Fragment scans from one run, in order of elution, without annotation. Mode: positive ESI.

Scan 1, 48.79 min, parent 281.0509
mzs = np.array([99.1021, 119.1205, 123.0948, 133.0968, 135.0539, 141.0898, 163.2015, 169.0170, 171.0801, 183.2292, 189.2007, 199.0850, 207.2048, 221.2457, 223.1976, 235.2281, 236.2632, 238.1180, 245.2657, 252.9516, 263.1901, 264.1489])
intensities = np.array([4, 3, 14, 5, 5, 4, 4, 3, 5, 4, 3, 4, 5, 19, 7, 12, 6, 3, 17, 6, 100, 5])

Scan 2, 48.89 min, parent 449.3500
mzs = np.array([99.1106, 100.0623, 141.0434, 142.0759, 143.1281, 149.0871, 289.1658, 290.1490, 291.1236, 292.0089, 307.2703, 308.1985, 309.1729, 389.3254, 391.3036, 393.1782, 403.4515, 404.2950, 430.7626, 431.3669, 432.2525, 433.1444])
intensities = np.array([23, 14, 72, 59, 14, 7, 42, 98, 100, 4, 7, 35, 36, 7, 11, 5, 6, 6, 5, 36, 9, 29])

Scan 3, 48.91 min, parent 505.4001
mzs = np.array([281.1661, 282.0599, 283.1372, 301.3183, 343.2123, 361.3947, 373.1878, 407.3091, 417.1635, 427.4739, 429.2912, 431.2542, 445.2645, 447.3320, 460.3123, 461.1832, 463.1530, 469.5064, 487.4391, 488.5406, 489.2302, 490.1662])
intensities = np.array([20, 8, 23, 9, 13, 6, 7, 13, 22, 9, 13, 13, 10, 26, 67, 10, 10, 9, 100, 30, 61, 7])

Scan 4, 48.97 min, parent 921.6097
mzs = np.array([96.0811, 114.0917, 163.1121, 203.1434, 219.1747, 243.1748, 255.1748, 260.0671, 282.1857, 310.2168, 311.2377, 338.2485, 381.2556, 411.2039, 424.2607, 429.2143, 467.2660, 485.2767, 685.4337, 703.4438, 903.6035, 921.6115])
intensities = np.array([4, 2, 3, 2, 67, 2, 3, 2, 4, 3, 11, 22, 2, 7, 2, 4, 100, 31, 7, 28, 2, 32])

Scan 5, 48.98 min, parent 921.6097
mzs = np.array([219.1076, 310.1407, 338.1970, 411.1746, 467.2343, 467.9798, 485.2531, 685.4491, 703.4406, 865.5532, 903.6152])
intensities = np.array([1, 2, 6, 4, 100, 5, 1, 22, 16, 4, 9])

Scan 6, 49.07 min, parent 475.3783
mzs = np.array([83.0957, 85.1081, 99.0575, 113.0843, 127.1384, 141.0760, 149.0165, 155.1468, 167.0857, 169.0789, 289.0698, 303.1481, 307.2345, 317.0986, 321.1838, 335.2117, 412.3041, 415.2696, 417.3076, 419.2828, 430.3865, 457.3176])
intensities = np.array([7, 23, 34, 19, 4, 62, 12, 36, 3, 43, 100, 48, 28, 70, 19, 16, 5, 4, 3, 10, 3, 13])

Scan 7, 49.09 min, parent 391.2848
mzs = np.array([113.0571, 148.8944, 166.9472, 233.1027, 258.9915, 260.9418, 279.0714, 280.0002, 289.2198, 328.2123, 333.2490, 346.2088, 355.3002, 373.2142, 374.1662])
intensities = np.array([36, 95, 20, 1, 1, 24, 100, 1, 2, 1, 2, 1, 1, 8, 1])

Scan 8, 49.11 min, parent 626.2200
mzs = np.array([221.0419, 222.9919, 297.0479, 355.0588, 371.0742, 371.6939, 429.0273, 445.0961, 519.1238])
intensities = np.array([2, 3, 1, 19, 100, 5, 3, 45, 9])

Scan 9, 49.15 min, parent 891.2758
mzs = np.array([561.4848, 606.2708, 617.5058, 627.6954, 634.5793, 643.4374, 705.7169, 706.7194, 742.2794, 775.7168, 803.5725, 804.6844, 805.4867, 806.6245, 816.5504, 831.6333, 832.6923, 833.7703, 847.0743, 855.7074, 872.7341, 873.6942])
intensities = np.array([16, 33, 16, 32, 16, 19, 60, 16, 24, 20, 100, 37, 30, 45, 16, 19, 21, 18, 26, 23, 73, 84])

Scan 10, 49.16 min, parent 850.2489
mzs = np.array([221.9979, 222.9602, 267.0243, 281.0597, 297.0274, 341.0009, 355.0405, 371.0422, 388.9532, 429.0454, 445.1165, 503.0618, 519.1693, 577.0439, 593.2402, 605.6382, 650.6140, 748.5958, 799.0173, 814.3848, 815.1725, 832.6945])
intensities = np.array([4, 4, 6, 15, 5, 8, 67, 24, 2, 19, 26, 21, 8, 14, 3, 2, 3, 3, 2, 18, 100, 2])

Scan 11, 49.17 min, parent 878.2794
mzs = np.array([223.0117, 266.9764, 281.0283, 297.0423, 340.9935, 355.0514, 355.7354, 371.0600, 371.7596, 388.9626, 415.0324, 429.0722, 445.1019, 503.0886, 519.1346, 577.0682, 593.1471, 791.5565, 799.1132, 813.8657, 815.1355, 819.6074])
intensities = np.array([3, 9, 22, 6, 14, 100, 6, 32, 2, 3, 2, 26, 30, 29, 9, 13, 3, 3, 2, 3, 51, 2])

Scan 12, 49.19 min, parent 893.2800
mzs = np.array([551.5963, 563.3672, 564.3112, 565.2803, 577.6078, 608.4092, 611.5187, 619.6113, 707.8533, 728.1560, 747.5389, 752.6821, 753.6245, 806.6243, 808.6449, 832.7047, 833.7577, 845.5179, 850.6283, 861.5675, 874.9067, 875.7026])
intensities = np.array([34, 36, 29, 30, 27, 62, 28, 50, 85, 79, 69, 50, 60, 38, 31, 60, 81, 29, 35, 30, 51, 100])

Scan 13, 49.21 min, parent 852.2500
mzs = np.array([281.0214, 283.1613, 343.1011, 355.0519, 356.0581, 357.0896, 371.1544, 372.0797, 373.0432, 429.1423, 430.1552, 431.1440, 445.0858, 446.1911, 447.1588, 503.1062, 504.2167, 505.1329, 578.1818, 579.1486, 816.1847, 817.2272])
intensities = np.array([6, 3, 3, 33, 17, 16, 11, 4, 5, 5, 5, 5, 8, 5, 8, 5, 4, 8, 3, 7, 8, 100])

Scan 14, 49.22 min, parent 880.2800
mzs = np.array([281.0421, 282.0766, 283.0723, 355.0361, 356.0474, 357.0251, 371.1020, 372.0612, 373.0582, 429.1382, 430.1291, 431.1212, 445.2234, 446.1765, 447.1830, 503.1468, 504.1579, 505.1768, 521.1636, 579.1880, 793.6024, 817.1366])
intensities = np.array([19, 10, 9, 75, 33, 55, 19, 15, 15, 20, 12, 10, 15, 24, 17, 10, 15, 23, 8, 11, 8, 100])

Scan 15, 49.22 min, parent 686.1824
mzs = np.array([149.0449, 207.0323, 209.0123, 223.0637, 225.0432, 227.0224, 266.9993, 281.0515, 285.0101, 297.0832, 299.0621, 341.0181, 355.0702, 359.0288, 371.1011, 373.0818, 429.0891, 460.9579])
intensities = np.array([3, 2, 2, 61, 22, 2, 4, 44, 26, 5, 59, 10, 100, 17, 3, 1, 17, 1])

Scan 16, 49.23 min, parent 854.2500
mzs = np.array([283.0789, 355.0805, 356.0307, 357.0424, 358.0309, 359.0367, 371.1542, 372.0910, 373.1379, 375.0897, 430.1325, 431.1024, 433.2335, 447.1759, 449.2161, 505.0829, 506.1954, 507.1481, 579.1683, 580.1799, 581.1157, 819.1177])
intensities = np.array([5, 13, 12, 21, 9, 6, 4, 4, 8, 4, 4, 6, 5, 7, 4, 5, 5, 6, 4, 3, 6, 100])

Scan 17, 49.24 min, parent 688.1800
mzs = np.array([223.0636, 224.0631, 225.0453, 226.0435, 281.0515, 282.0511, 283.0481, 285.0096, 286.0087, 287.0075, 299.0618, 300.0611, 301.0592, 341.0151, 343.0153, 355.0701, 356.0707, 357.0676, 359.0310, 361.0257, 429.0948, 431.0875])
intensities = np.array([87, 21, 37, 7, 52, 22, 26, 29, 8, 19, 60, 22, 36, 8, 9, 83, 46, 100, 11, 17, 12, 16])

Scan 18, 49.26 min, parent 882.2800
mzs = np.array([281.0714, 283.0677, 355.1281, 356.0724, 357.1059, 358.1189, 359.0252, 371.2594, 372.0283, 373.0886, 431.1512, 432.1044, 433.1059, 447.0569, 448.2292, 505.1450, 506.1638, 507.2088, 581.0668, 795.5454, 818.0084, 819.1835])
intensities = np.array([26, 33, 75, 37, 55, 50, 24, 24, 13, 30, 29, 20, 16, 47, 16, 18, 32, 28, 16, 16, 16, 100])

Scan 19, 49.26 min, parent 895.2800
mzs = np.array([263.2605, 355.2041, 387.1740, 416.8852, 430.2032, 432.2709, 551.5400, 561.5149, 575.5575, 603.4860, 637.9883, 638.6735, 651.5785, 652.5443, 656.4398, 691.2738, 709.7720, 710.6949, 782.5599, 813.8016, 860.1570, 877.5128])
intensities = np.array([31, 44, 44, 30, 30, 30, 29, 44, 43, 25, 29, 27, 79, 27, 27, 31, 28, 70, 32, 26, 100, 48])

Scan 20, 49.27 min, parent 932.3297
mzs = np.array([97.8563, 152.9547, 172.8495, 225.8242, 286.9906, 287.9933, 290.2344, 304.9993, 365.0064, 414.8439, 435.1165, 517.1158, 667.1747, 670.5667, 692.6158, 741.2626, 834.8793, 887.6751])
intensities = np.array([4, 4, 4, 4, 100, 14, 5, 6, 4, 4, 4, 5, 4, 4, 5, 4, 4, 4])

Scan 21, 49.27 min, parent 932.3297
mzs = np.array([287.0428, 287.9931, 306.1579, 465.2540, 505.4631, 562.0344, 625.3583, 627.5640, 629.1490, 664.7369, 668.6968, 725.5677, 808.6399, 821.6161, 842.1755, 845.6573, 847.5870, 872.4247, 887.6946, 894.7234, 895.5626, 914.5048])
intensities = np.array([100, 15, 5, 4, 3, 3, 4, 79, 4, 4, 4, 3, 5, 3, 3, 5, 6, 11, 6, 4, 3, 19])

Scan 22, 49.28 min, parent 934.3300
mzs = np.array([287.0583, 587.2281, 622.4753, 627.7460, 628.6239, 629.5624, 674.7321, 728.4869, 740.5582, 756.2692, 767.8892, 782.6226, 787.2013, 788.7634, 852.7001, 872.5458, 874.6682, 876.5459, 878.6191, 904.6954, 916.3207, 917.3308])
intensities = np.array([100, 9, 10, 15, 18, 90, 68, 12, 14, 13, 13, 12, 13, 19, 12, 38, 28, 37, 11, 10, 53, 20])

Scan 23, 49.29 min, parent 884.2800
mzs = np.array([283.0472, 355.0357, 356.0640, 357.0598, 358.0394, 359.0436, 360.0725, 373.1876, 374.1223, 375.0997, 431.1243, 432.0998, 433.1237, 447.1418, 448.2029, 449.1716, 507.1393, 509.1553, 583.1736, 797.6687, 820.5237, 821.2444])
intensities = np.array([21, 26, 30, 67, 51, 55, 17, 20, 18, 18, 20, 23, 20, 30, 19, 17, 20, 19, 15, 34, 28, 100])

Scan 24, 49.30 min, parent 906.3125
mzs = np.array([341.0717, 355.0706, 429.1436, 549.0623, 601.6495, 607.5424, 624.5453, 639.2404, 678.3730, 721.6932, 818.7533, 819.5927, 821.7185, 844.5355, 846.6377, 848.7770, 861.5391, 863.6870, 870.5695, 888.0238, 888.8370, 889.8455])
intensities = np.array([36, 53, 100, 9, 25, 11, 11, 9, 10, 9, 19, 26, 9, 9, 21, 15, 22, 11, 9, 52, 32, 18])

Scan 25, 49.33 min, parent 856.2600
mzs = np.array([356.0483, 357.0491, 358.0257, 359.0763, 433.1512, 507.0996, 769.4825, 819.5499, 821.0828])
intensities = np.array([9, 18, 11, 15, 8, 11, 20, 9, 100])

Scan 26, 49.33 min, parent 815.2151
mzs = np.array([184.0065, 207.0541, 281.0125, 355.0481, 429.1366, 503.0177, 544.3354, 545.4421, 608.5164, 628.6285, 629.5621, 630.5681, 673.5033, 674.5021, 716.7712, 755.5490, 756.5469, 757.5552, 771.5109, 782.6562, 796.6375, 797.6731])
intensities = np.array([30, 3, 4, 18, 6, 7, 15, 5, 5, 11, 66, 100, 20, 28, 3, 9, 13, 4, 4, 3, 5, 11])

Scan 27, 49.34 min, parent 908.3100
mzs = np.array([325.0323, 341.1263, 355.1279, 358.2352, 371.1917, 429.2654, 445.2485, 591.6904, 593.7428, 603.6371, 623.3337, 635.5314, 713.1238, 725.6195, 820.5457, 821.6083, 832.4399, 848.8195, 850.6049, 876.4061, 890.3711, 891.4224])
intensities = np.array([19, 28, 23, 15, 17, 16, 29, 16, 37, 100, 19, 16, 15, 23, 28, 19, 25, 20, 28, 14, 35, 22])

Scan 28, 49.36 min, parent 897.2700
mzs = np.array([268.0289, 356.2398, 429.1979, 430.2151, 525.3947, 612.4167, 637.6710, 653.5836, 689.7750, 711.7803, 712.7048, 757.7050, 802.3387, 802.9702, 809.6405, 810.5330, 812.6970, 838.2898, 862.1979, 879.4205, 881.3292, 882.1198])
intensities = np.array([40, 52, 52, 65, 41, 37, 38, 81, 42, 74, 96, 36, 46, 43, 43, 45, 100, 53, 75, 45, 41, 42])

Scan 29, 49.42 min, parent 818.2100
mzs = np.array([184.0980, 267.9914, 281.2072, 342.0309, 355.0149, 356.2104, 357.0662, 431.1180, 505.1582, 563.0669, 603.8824, 633.6896, 638.9780, 653.3030, 676.6903, 731.5442, 733.7717, 757.8484, 759.4976, 786.6676, 800.3813, 801.5170])
intensities = np.array([33, 11, 10, 10, 21, 30, 43, 9, 9, 15, 9, 100, 10, 14, 11, 9, 11, 18, 30, 9, 30, 28])

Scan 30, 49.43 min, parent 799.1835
mzs = np.array([184.0789, 195.0067, 414.3933, 459.2336, 461.3885, 604.7046, 607.5773, 626.6979, 627.5735, 628.6111, 657.5807, 711.2306, 713.0140, 725.7889, 736.7006, 739.0894, 740.6104, 741.5765, 763.7058, 780.7313, 781.5636, 782.9971])
intensities = np.array([31, 18, 16, 20, 30, 18, 16, 58, 24, 17, 25, 20, 19, 24, 16, 16, 41, 40, 26, 50, 100, 24])

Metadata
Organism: Mus musculus
Mass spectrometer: LTQ Orbitrap Velos
Study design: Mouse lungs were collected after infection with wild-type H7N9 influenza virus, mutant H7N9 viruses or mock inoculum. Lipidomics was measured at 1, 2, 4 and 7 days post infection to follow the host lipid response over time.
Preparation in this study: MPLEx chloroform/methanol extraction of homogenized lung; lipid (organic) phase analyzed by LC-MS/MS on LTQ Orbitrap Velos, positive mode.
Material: lung
Time: 2 days
Treatment: mock infection (PBS)
Method: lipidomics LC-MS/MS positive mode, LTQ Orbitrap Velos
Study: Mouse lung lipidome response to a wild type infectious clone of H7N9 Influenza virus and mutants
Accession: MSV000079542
